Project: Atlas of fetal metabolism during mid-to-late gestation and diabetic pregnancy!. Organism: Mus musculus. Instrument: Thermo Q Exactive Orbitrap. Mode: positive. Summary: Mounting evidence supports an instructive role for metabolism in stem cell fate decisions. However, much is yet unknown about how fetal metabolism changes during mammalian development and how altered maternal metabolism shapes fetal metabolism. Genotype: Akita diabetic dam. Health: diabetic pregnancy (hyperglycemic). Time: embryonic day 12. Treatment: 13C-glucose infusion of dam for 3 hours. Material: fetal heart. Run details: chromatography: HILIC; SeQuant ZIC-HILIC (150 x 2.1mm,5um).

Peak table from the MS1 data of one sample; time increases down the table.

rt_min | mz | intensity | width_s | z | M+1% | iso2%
17.95 | 158.1870 | 4.6e3 | 27 | - | - | -
18.00 | 378.8780 | 2.1e4 | 20 | - | - | -
18.00 | 444.8494 | 1.5e4 | 20 | - | - | -
18.00 | 530.8126 | 1.4e4 | 13 | - | - | -
18.00 | 440.8778 | 9.5e3 | 17 | - | - | -
18.00 | 570.8073 | 9.4e3 | 14 | - | - | -
18.00 | 506.8498 | 8.8e3 | 14 | - | - | -
18.00 | 484.8425 | 7.0e3 | 13 | - | - | -
18.00 | 216.1590 | 4.9e3 | 41 | - | - | -
18.06 | 159.1620 | 7.8e3 | 41 | - | - | -
18.06 | 165.1131 | 5.5e3 | 68 | - | - | -
18.11 | 202.1548 | 6.0e3 | 34 | - | - | -
18.23 | 128.9679 | 4.1e4 | 30 | - | - | -
18.23 | 895.7828 | 3.5e4 | 33 | 1 | 24 | -
18.23 | 717.3290 | 2.2e4 | 30 | - | - | -
18.23 | 927.2840 | 1.4e4 | 30 | - | - | -
18.23 | 664.3468 | 1.3e4 | 26 | 2 | 61 | -
18.23 | 969.7757 | 1.0e4 | 27 | - | - | -
18.23 | 602.3469 | 6.4e3 | 13 | - | - | -
18.23 | 826.7356 | 5.6e3 | 23 | - | - | -
18.28 | 89.1077 | 1.7e5 | 279 | 1 | 6 | -
18.28 | 747.8277 | 4.4e4 | 36 | - | - | -
18.28 | 979.7650 | 3.2e4 | 33 | - | - | -
18.28 | 864.7820 | 2.5e4 | 30 | - | - | -
18.28 | 216.0658 | 2.4e4 | 67 | - | - | -
18.28 | 948.7636 | 2.4e4 | 30 | - | - | -
18.28 | 759.3199 | 1.8e4 | 30 | 2 | 84 | -
18.28 | 528.8538 | 1.3e4 | 33 | - | - | -
18.28 | 812.3020 | 1.2e4 | 27 | - | - | -
18.28 | 581.8360 | 1.1e4 | 33 | - | - | -
18.28 | 980.2659 | 1.1e4 | 20 | - | - | -
18.28 | 938.7744 | 8.1e3 | 20 | - | - | -
18.28 | 999.7732 | 8.1e3 | 17 | - | - | -
18.28 | 129.0908 | 7.6e3 | 525 | - | - | -
18.28 | 137.1322 | 7.0e3 | 481 | - | - | -
18.34 | 128.9380 | 1.0e5 | 23 | - | - | -
18.34 | 128.9141 | 8.5e4 | 16 | - | - | -
18.34 | 105.0424 | 8.2e4 | 16 | - | - | -
18.34 | 116.0818 | 7.1e4 | 47 | - | - | -
18.34 | 842.8007 | 6.0e4 | 33 | 1 | 16 | -
18.34 | 769.8093 | 5.6e4 | 33 | 1 | 14 | -
18.34 | 789.8188 | 4.5e4 | 30 | - | - | -
18.34 | 168.9227 | 4.1e4 | 26 | - | - | -
18.34 | 530.8280 | 3.5e4 | 33 | - | - | -
18.34 | 168.8869 | 3.1e4 | 23 | - | - | -
18.34 | 166.9744 | 2.1e4 | 33 | - | - | -
18.34 | 801.3109 | 2.0e4 | 30 | 2 | 98 | -
18.34 | 875.7730 | 1.6e4 | 30 | - | - | -
18.34 | 833.7813 | 1.6e4 | 30 | - | - | -
18.34 | 844.7725 | 1.6e4 | 30 | - | - | -
18.34 | 623.8269 | 1.5e4 | 30 | - | - | -
18.34 | 957.7829 | 1.3e4 | 30 | - | - | -
18.34 | 658.7719 | 1.3e4 | 36 | - | - | -
18.34 | 168.9606 | 1.3e4 | 13 | - | - | -
18.34 | 896.2838 | 1.1e4 | 30 | 2 | 78 | -
18.34 | 252.0245 | 1.1e4 | 71 | - | - | -
18.34 | 143.9844 | 9.0e3 | 40 | - | - | -
18.34 | 729.7915 | 8.5e3 | 23 | - | - | -
18.34 | 802.7801 | 7.1e3 | 16 | - | - | -
18.39 | 486.8632 | 2.1e5 | 33 | 1 | 5 | -
18.39 | 716.8273 | 1.8e5 | 36 | 1 | 12 | 3
18.39 | 380.8733 | 1.8e5 | 30 | - | - | -
18.39 | 800.8095 | 1.5e5 | 33 | 1 | 13 | -
18.39 | 424.8629 | 1.4e5 | 33 | 1 | 5 | -
18.39 | 610.8634 | 1.4e5 | 26 | 1 | 10 | -
18.39 | 570.8452 | 1.2e5 | 36 | 1 | 8 | -
18.39 | 654.8272 | 1.2e5 | 33 | 1 | 8 | -
18.39 | 442.8993 | 1.2e5 | 23 | 1 | 6 | -
18.39 | 884.7919 | 1.2e5 | 36 | 1 | 17 | -
18.39 | 208.9379 | 1.1e5 | 23 | - | - | -
18.39 | 694.8455 | 1.1e5 | 33 | 1 | 11 | -
18.39 | 446.8448 | 1.1e5 | 36 | - | - | -
18.39 | 674.8364 | 7.5e4 | 36 | 1 | 16 | -
18.39 | 758.8183 | 7.5e4 | 33 | 1 | 20 | -
18.39 | 738.8094 | 7.3e4 | 33 | - | - | -
18.39 | 968.7742 | 7.1e4 | 33 | - | - | -
18.39 | 705.8364 | 7.1e4 | 30 | 1 | 17 | -
18.39 | 676.8092 | 6.8e4 | 36 | - | - | -
18.39 | 147.9977 | 6.7e4 | 26 | - | - | -
18.39 | 663.8455 | 6.3e4 | 33 | 1 | 13 | -
18.39 | 685.8273 | 5.7e4 | 30 | - | - | -
18.39 | 592.8268 | 5.5e4 | 36 | - | - | -
18.39 | 212.0323 | 5.5e4 | 26 | - | - | -
18.39 | 508.8452 | 5.5e4 | 36 | - | - | -
18.39 | 727.8182 | 5.5e4 | 33 | - | - | -
18.39 | 621.8544 | 5.3e4 | 36 | - | - | -
18.39 | 590.8542 | 5.0e4 | 36 | - | - | -
18.39 | 926.7831 | 5.0e4 | 30 | - | - | -
18.39 | 853.7916 | 4.7e4 | 33 | 1 | 19 | -
18.39 | 643.8362 | 4.4e4 | 36 | - | - | -
18.39 | 601.8451 | 4.0e4 | 36 | - | - | -
18.39 | 552.8088 | 3.9e4 | 40 | - | - | -
18.39 | 698.7911 | 3.6e4 | 40 | - | - | -
18.39 | 614.8093 | 3.4e4 | 36 | - | - | -
18.39 | 831.8097 | 3.4e4 | 30 | - | - | -
18.39 | 104.0084 | 3.1e4 | 20 | - | - | -
18.39 | 862.8102 | 3.0e4 | 33 | - | - | -
18.39 | 760.7914 | 3.0e4 | 33 | - | - | -
18.39 | 946.7926 | 2.9e4 | 33 | - | - | -
18.39 | 579.8634 | 2.9e4 | 36 | - | - | -
18.39 | 696.8184 | 2.8e4 | 30 | - | - | -
18.39 | 873.8014 | 2.6e4 | 33 | - | - | -
18.39 | 915.7925 | 2.5e4 | 30 | - | - | -
18.39 | 990.7554 | 2.4e4 | 33 | - | - | -
18.39 | 211.9512 | 2.4e4 | 23 | - | - | -
18.39 | 843.3023 | 2.2e4 | 27 | - | - | -
18.39 | 612.8357 | 2.2e4 | 33 | - | - | -
18.39 | 559.8543 | 2.2e4 | 33 | - | - | -
18.39 | 782.7737 | 2.0e4 | 43 | - | - | -
18.39 | 665.8179 | 2.0e4 | 30 | - | - | -
18.39 | 707.8095 | 1.9e4 | 30 | - | - | -
18.39 | 675.3377 | 1.8e4 | 26 | 2 | 65 | -
18.39 | 405.1980 | 1.7e4 | 50 | - | - | -
18.39 | 145.9797 | 1.7e4 | 20 | - | - | -
18.39 | 706.3378 | 1.6e4 | 30 | 2 | 73 | -
18.39 | 720.7731 | 1.6e4 | 33 | - | - | -
18.39 | 791.7907 | 1.5e4 | 30 | - | - | -
18.39 | 804.7547 | 1.4e4 | 33 | - | - | -
18.39 | 854.2936 | 1.4e4 | 27 | 2 | 63 | -
18.39 | 917.7628 | 1.4e4 | 30 | - | - | -
18.39 | 969.2738 | 1.3e4 | 23 | - | - | -
18.39 | 622.3558 | 1.3e4 | 30 | - | - | -
18.39 | 728.3199 | 1.2e4 | 26 | - | - | -
18.39 | 517.8632 | 1.2e4 | 33 | - | - | -
18.39 | 633.3468 | 1.2e4 | 26 | - | - | -
18.39 | 959.7554 | 1.2e4 | 23 | - | - | -
18.39 | 874.3023 | 1.1e4 | 23 | - | - | -
18.39 | 770.3102 | 1.0e4 | 26 | 2 | 73 | -
18.39 | 718.7992 | 9.9e3 | 26 | - | - | -
18.39 | 790.3194 | 9.5e3 | 23 | - | - | -
18.39 | 781.3017 | 9.4e3 | 20 | - | - | -
18.39 | 539.8446 | 9.4e3 | 30 | - | - | -
18.39 | 70.3157 | 9.0e3 | 26 | - | - | -
18.39 | 82.0267 | 9.0e3 | 16 | - | - | -
18.39 | 79.6470 | 8.5e3 | 26 | - | - | -
18.39 | 88.9782 | 6.5e3 | 20 | - | - | -
18.39 | 113.0710 | 5.5e3 | 310 | - | - | -
18.44 | 128.9697 | 1.1e5 | 20 | - | - | -
18.44 | 778.8276 | 7.0e4 | 36 | 1 | 13 | -
18.44 | 128.9493 | 6.6e4 | 30 | - | - | -
18.44 | 128.9931 | 6.1e4 | 23 | - | - | -
18.44 | 128.9361 | 6.0e4 | 37 | - | - | -
18.44 | 822.7915 | 5.5e4 | 33 | - | - | -
18.44 | 128.9150 | 5.3e4 | 16 | - | - | -
18.44 | 72.0813 | 4.6e4 | 273 | - | - | -
18.44 | 906.7735 | 4.6e4 | 33 | - | - | -
18.44 | 168.9699 | 4.4e4 | 20 | - | - | -
18.44 | 811.8005 | 4.2e4 | 33 | - | - | -
18.44 | 261.1201 | 3.8e4 | 324 | - | - | -
18.44 | 168.9396 | 3.6e4 | 23 | - | - | -
18.44 | 937.7740 | 3.4e4 | 33 | - | - | -
18.44 | 486.8373 | 3.4e4 | 36 | - | - | -
18.44 | 128.9599 | 3.0e4 | 20 | - | - | -
18.44 | 168.9201 | 2.4e4 | 30 | - | - | -
18.44 | 780.7999 | 2.3e4 | 33 | - | - | -
18.44 | 186.9561 | 2.2e4 | 23 | - | - | -
18.44 | 169.0052 | 2.2e4 | 23 | - | - | -
18.44 | 636.7916 | 2.1e4 | 33 | - | - | -
18.44 | 209.9720 | 1.8e4 | 20 | - | - | -
18.44 | 234.9047 | 1.8e4 | 20 | - | - | -
18.44 | 749.7995 | 1.8e4 | 27 | - | - | -
18.44 | 257.0986 | 1.6e4 | 33 | - | - | -
18.44 | 128.9415 | 1.6e4 | 23 | - | - | -
18.44 | 168.8885 | 1.6e4 | 23 | - | - | -
18.44 | 885.2934 | 1.5e4 | 30 | 2 | 126 | -
18.44 | 686.3285 | 1.4e4 | 26 | - | - | -
18.44 | 314.9015 | 1.4e4 | 23 | - | - | -
18.44 | 928.7552 | 1.4e4 | 33 | - | - | -
18.44 | 592.8003 | 1.2e4 | 33 | - | - | -
18.44 | 938.2748 | 1.1e4 | 27 | - | - | -
18.44 | 398.8837 | 1.0e4 | 23 | - | - | -
18.44 | 190.9534 | 9.8e3 | 13 | - | - | -
18.44 | 748.3292 | 9.5e3 | 30 | - | - | -
18.44 | 497.8540 | 8.0e3 | 30 | - | - | -
18.50 | 128.9917 | 8.6e4 | 17 | - | - | -
18.50 | 169.0032 | 3.4e4 | 27 | - | - | -
18.50 | 124.0967 | 3.0e4 | 729 | - | - | -
18.50 | 128.9338 | 2.4e4 | 23 | - | - | -
18.50 | 128.9453 | 1.9e4 | 23 | - | - | -
18.50 | 168.9161 | 1.0e4 | 20 | - | - | -
18.50 | 234.9072 | 9.7e3 | 20 | - | - | -
18.50 | 88.0581 | 6.6e3 | 68 | - | - | -
18.50 | 81.0174 | 6.5e3 | 64 | - | - | -
18.56 | 850.7877 | 1.7e4 | 14 | - | - | -
18.56 | 123.1166 | 6.8e3 | 23 | - | - | -
18.56 | 101.0711 | 5.3e3 | 17 | - | - | -
18.61 | 724.8139 | 2.4e4 | 14 | - | - | -
18.61 | 816.7829 | 2.3e4 | 14 | - | - | -
18.61 | 640.8315 | 1.6e4 | 17 | - | - | -
18.61 | 84.9116 | 1.5e4 | 24 | - | - | -
18.61 | 819.7871 | 1.1e4 | 14 | - | - | -
18.61 | 165.0117 | 7.7e3 | 44 | - | - | -
18.67 | 312.8908 | 1.2e5 | 24 | - | - | -
18.67 | 290.8830 | 9.7e4 | 21 | - | - | -
18.67 | 334.8726 | 8.8e4 | 21 | - | - | -
18.67 | 396.8729 | 6.1e4 | 21 | - | - | -
18.67 | 542.8552 | 5.6e4 | 21 | - | - | -
18.67 | 356.8544 | 4.7e4 | 17 | - | - | -
18.67 | 648.8189 | 3.7e4 | 17 | - | - | -
18.67 | 564.8370 | 3.4e4 | 17 | - | - | -
